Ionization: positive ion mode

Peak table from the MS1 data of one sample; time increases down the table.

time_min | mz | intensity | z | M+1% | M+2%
8.35 | 228.199 | 2.0e1 | - | - | -
8.35 | 142.974 | 1.2e1 | - | - | -
8.36 | 102.093 | 1.4e1 | - | - | -
8.38 | 241.889 | 1.5e1 | - | - | -
8.38 | 112.961 | 1.4e1 | - | - | -
8.38 | 102.035 | 6.2e0 | - | - | -
8.39 | 102.098 | 2.0e1 | - | - | -
8.40 | 155.005 | 2.8e1 | - | - | -
8.40 | 158.159 | 7.1e0 | - | - | -
8.40 | 138.989 | 4.1e0 | - | - | -
8.41 | 112.019 | 4.2e1 | - | - | -
8.41 | 115.971 | 1.8e1 | - | - | -
8.41 | 139.992 | 1.7e1 | - | - | -
8.41 | 112.517 | 6.1e0 | - | - | -
8.41 | 111.521 | 9.1e0 | - | - | -
8.41 | 139.027 | 5.1e0 | - | - | -
8.42 | 100.513 | 2.1e1 | - | - | -
8.42 | 169.984 | 9.1e0 | - | - | -
8.42 | 156.971 | 3.9e0 | - | - | -
8.43 | 130.015 | 6.1e0 | - | - | -
8.44 | 143.959 | 1.3e1 | - | - | -
8.44 | 145.929 | 7.1e0 | - | - | -
8.44 | 102.133 | 4.1e0 | - | - | -
8.47 | 107.073 | 5.1e0 | - | - | -
8.47 | 124.965 | 4.1e0 | - | - | -
8.49 | 144.983 | 4.1e0 | - | - | -
8.52 | 102.095 | 1.8e1 | - | - | -
8.52 | 101.512 | 4.1e0 | - | - | -
8.52 | 111.990 | 1.2e1 | - | - | -
8.53 | 201.012 | 2.3e1 | - | - | -
8.53 | 102.035 | 7.1e0 | - | - | -
8.54 | 153.985 | 4.1e0 | - | - | -
8.56 | 149.955 | 6.2e0 | - | - | -
8.56 | 147.963 | 6.1e0 | - | - | -
8.57 | 112.522 | 1.1e1 | - | - | -
8.57 | 153.129 | 5.1e0 | - | - | -
8.58 | 186.968 | 3.8e1 | - | - | -
8.59 | 111.519 | 1.2e1 | - | - | -
8.59 | 258.901 | 7.2e0 | - | - | -
8.59 | 101.512 | 4.1e0 | - | - | -
8.60 | 100.014 | 1.0e1 | - | - | -
8.61 | 130.007 | 4.1e0 | - | - | -
8.61 | 128.036 | 4.1e0 | - | - | -
8.62 | 102.093 | 1.6e1 | - | - | -
8.63 | 199.980 | 5.1e0 | - | - | -
8.63 | 110.021 | 2.8e1 | - | - | -
8.63 | 115.970 | 2.4e1 | - | - | -
8.63 | 126.967 | 7.1e0 | - | - | -
8.63 | 153.990 | 6.1e0 | - | - | -
8.63 | 144.987 | 5.1e0 | - | - | -
8.64 | 201.012 | 2.0e1 | - | - | -
8.64 | 171.995 | 1.0e1 | - | - | -
8.64 | 113.019 | 6.1e0 | - | - | -
8.65 | 185.992 | 1.0e1 | - | - | -
8.65 | 117.964 | 8.1e0 | - | - | -
8.65 | 101.070 | 4.1e0 | - | - | -
8.66 | 182.989 | 3.0e1 | - | - | -
8.66 | 142.962 | 8.1e0 | - | - | -
8.66 | 145.967 | 4.1e0 | - | - | -
8.67 | 258.884 | 8.1e0 | - | - | -
8.68 | 169.985 | 1.3e1 | - | - | -
8.68 | 111.991 | 1.6e1 | - | - | -
8.68 | 112.520 | 9.1e0 | - | - | -
8.69 | 158.010 | 1.7e1 | - | - | -
8.69 | 117.967 | 9.1e0 | - | - | -
8.70 | 239.890 | 4.1e0 | - | - | -
8.71 | 143.961 | 1.6e1 | - | - | -
8.73 | 467.294 | 9.1e0 | - | - | -
8.73 | 243.898 | 3.0e0 | - | - | -
8.74 | 111.523 | 1.3e1 | - | - | -
8.75 | 258.905 | 6.1e0 | - | - | -
8.76 | 102.092 | 1.7e1 | - | - | -
8.76 | 111.983 | 1.6e1 | - | - | -
8.77 | 153.016 | 5.5e0 | - | - | -
8.78 | 100.512 | 2.4e1 | - | - | -
8.78 | 115.967 | 1.9e1 | - | - | -
8.78 | 158.008 | 1.4e1 | - | - | -
8.79 | 146.983 | 4.1e0 | - | - | -
8.79 | 140.000 | 1.3e1 | - | - | -
8.79 | 102.130 | 3.7e0 | - | - | -
8.80 | 102.096 | 1.8e1 | - | - | -
8.82 | 112.962 | 1.4e1 | - | - | -
8.82 | 147.976 | 6.1e0 | - | - | -
8.83 | 186.961 | 3.7e1 | - | - | -
8.83 | 111.986 | 1.3e1 | - | - | -
8.83 | 303.886 | 9.0e0 | - | - | -
8.83 | 467.269 | 8.1e0 | - | - | -
8.83 | 114.975 | 7.5e0 | - | - | -
8.84 | 155.002 | 3.0e1 | - | - | -
8.85 | 153.987 | 7.3e0 | - | - | -
8.86 | 112.523 | 9.1e0 | - | - | -
8.90 | 125.971 | 6.1e0 | - | - | -
8.92 | 241.890 | 1.4e1 | - | - | -
8.93 | 143.966 | 1.5e1 | - | - | -
8.93 | 113.020 | 1.0e1 | - | - | -
8.93 | 449.279 | 7.1e0 | - | - | -
8.95 | 114.976 | 9.8e0 | - | - | -
8.95 | 147.968 | 5.1e0 | - | - | -
8.95 | 102.093 | 2.4e1 | - | - | -
8.95 | 201.008 | 2.0e1 | - | - | -
8.95 | 273.178 | 5.1e0 | - | - | -
8.96 | 153.957 | 5.1e0 | - | - | -
8.97 | 139.994 | 2.3e1 | - | - | -
8.97 | 155.992 | 4.1e0 | - | - | -
8.98 | 129.044 | 5.1e0 | - | - | -
8.99 | 186.965 | 3.6e1 | - | - | -
8.99 | 199.986 | 4.1e0 | - | - | -
9.00 | 409.166 | 4.3e1 | - | - | -
9.00 | 143.960 | 1.8e1 | - | - | -
9.00 | 142.968 | 1.2e1 | - | - | -
9.00 | 491.089 | 3.0e0 | - | - | -
9.01 | 121.068 | 2.1e1 | - | - | -
9.01 | 172.003 | 1.1e1 | - | - | -
9.01 | 147.074 | 4.8e0 | - | - | -
9.01 | 213.892 | 3.5e0 | - | - | -
9.02 | 105.076 | 3.4e1 | - | - | -
9.02 | 474.259 | 2.9e1 | - | - | -
9.02 | 267.130 | 2.2e1 | - | - | -
9.03 | 404.220 | 2.8e1 | - | - | -
9.03 | 466.228 | 1.9e1 | - | - | -
9.03 | 366.037 | 1.1e1 | - | - | -
9.03 | 110.522 | 7.1e0 | - | - | -
9.03 | 400.209 | 4.1e0 | - | - | -
9.03 | 106.073 | 4.1e0 | - | - | -
9.04 | 128.956 | 4.3e1 | - | - | -
9.04 | 130.972 | 3.7e1 | - | - | -
9.04 | 115.967 | 1.3e1 | - | - | -
9.04 | 113.014 | 7.2e0 | - | - | -
9.04 | 487.104 | 6.1e0 | - | - | -
9.05 | 143.964 | 1.8e1 | - | - | -
9.06 | 143.045 | 5.1e0 | - | - | -
9.06 | 106.089 | 3.0e0 | - | - | -
9.06 | 419.233 | 3.2e1 | - | - | -
9.06 | 112.964 | 9.9e0 | - | - | -
9.06 | 138.988 | 4.1e0 | - | - | -
9.07 | 131.970 | 4.1e0 | - | - | -
9.08 | 433.254 | 3.3e1 | - | - | -
9.08 | 101.073 | 7.1e0 | - | - | -
9.08 | 106.074 | 3.0e0 | - | - | -
9.10 | 404.207 | 1.5e1 | - | - | -
9.11 | 112.019 | 4.2e1 | - | - | -
9.11 | 111.985 | 1.7e1 | - | - | -
9.11 | 143.969 | 1.2e1 | - | - | -
9.11 | 102.037 | 5.1e0 | - | - | -
9.11 | 119.048 | 4.1e0 | - | - | -
9.12 | 100.018 | 5.9e0 | - | - | -
9.12 | 102.130 | 5.6e0 | - | - | -
9.12 | 121.072 | 1.7e1 | - | - | -
9.13 | 110.021 | 2.7e1 | - | - | -
9.14 | 488.266 | 8.1e0 | - | - | -
9.14 | 153.987 | 6.1e0 | - | - | -
9.15 | 159.971 | 1.1e1 | - | - | -
9.15 | 156.961 | 4.1e0 | - | - | -
9.16 | 186.963 | 3.5e1 | - | - | -
9.16 | 201.011 | 3.0e1 | - | - | -
9.17 | 128.954 | 3.2e1 | - | - | -
9.17 | 139.993 | 1.3e1 | - | - | -
9.17 | 337.286 | 6.1e0 | - | - | -
9.17 | 126.965 | 6.1e0 | - | - | -
9.17 | 171.998 | 1.4e1 | - | - | -
9.17 | 159.967 | 1.4e1 | - | - | -
9.19 | 101.015 | 4.1e0 | - | - | -
9.20 | 147.968 | 4.1e0 | - | - | -
9.21 | 489.111 | 6.1e0 | - | - | -
9.21 | 449.264 | 6.1e0 | - | - | -
9.22 | 115.968 | 1.8e1 | - | - | -
9.22 | 158.005 | 9.1e0 | - | - | -
9.22 | 128.034 | 4.1e0 | - | - | -
9.23 | 111.521 | 1.6e1 | - | - | -
9.23 | 140.997 | 8.1e0 | - | - | -
9.23 | 433.247 | 2.6e1 | - | - | -
9.23 | 144.994 | 5.1e0 | - | - | -
9.25 | 182.986 | 2.5e1 | - | - | -
9.25 | 419.232 | 2.4e1 | - | - | -
9.25 | 100.011 | 8.1e0 | - | - | -
9.26 | 474.258 | 1.7e1 | - | - | -
9.27 | 145.935 | 7.3e0 | - | - | -
9.28 | 115.971 | 1.9e1 | - | - | -
9.28 | 101.010 | 5.1e0 | - | - | -
9.28 | 158.010 | 1.2e1 | - | - | -
9.28 | 337.285 | 7.8e0 | - | - | -
9.29 | 137.965 | 8.1e0 | - | - | -
9.30 | 128.958 | 3.6e1 | - | - | -
9.30 | 139.992 | 2.0e1 | - | - | -
9.30 | 102.040 | 4.1e0 | - | - | -
9.31 | 111.985 | 2.1e1 | - | - | -
9.31 | 184.990 | 1.3e1 | - | - | -
9.32 | 130.972 | 3.6e1 | - | - | -
9.32 | 153.982 | 6.5e0 | - | - | -
9.34 | 156.967 | 7.1e0 | - | - | -
9.35 | 169.984 | 1.2e1 | - | - | -
9.35 | 143.000 | 4.1e0 | - | - | -
9.36 | 417.239 | 6.1e0 | - | - | -
9.37 | 186.962 | 2.8e1 | - | - | -
9.37 | 185.985 | 1.0e1 | - | - | -
9.39 | 184.983 | 1.2e1 | - | - | -
9.39 | 171.994 | 9.3e0 | - | - | -
9.39 | 182.985 | 2.8e1 | - | - | -
9.41 | 139.995 | 2.1e1 | - | - | -
9.41 | 102.095 | 1.9e1 | - | - | -
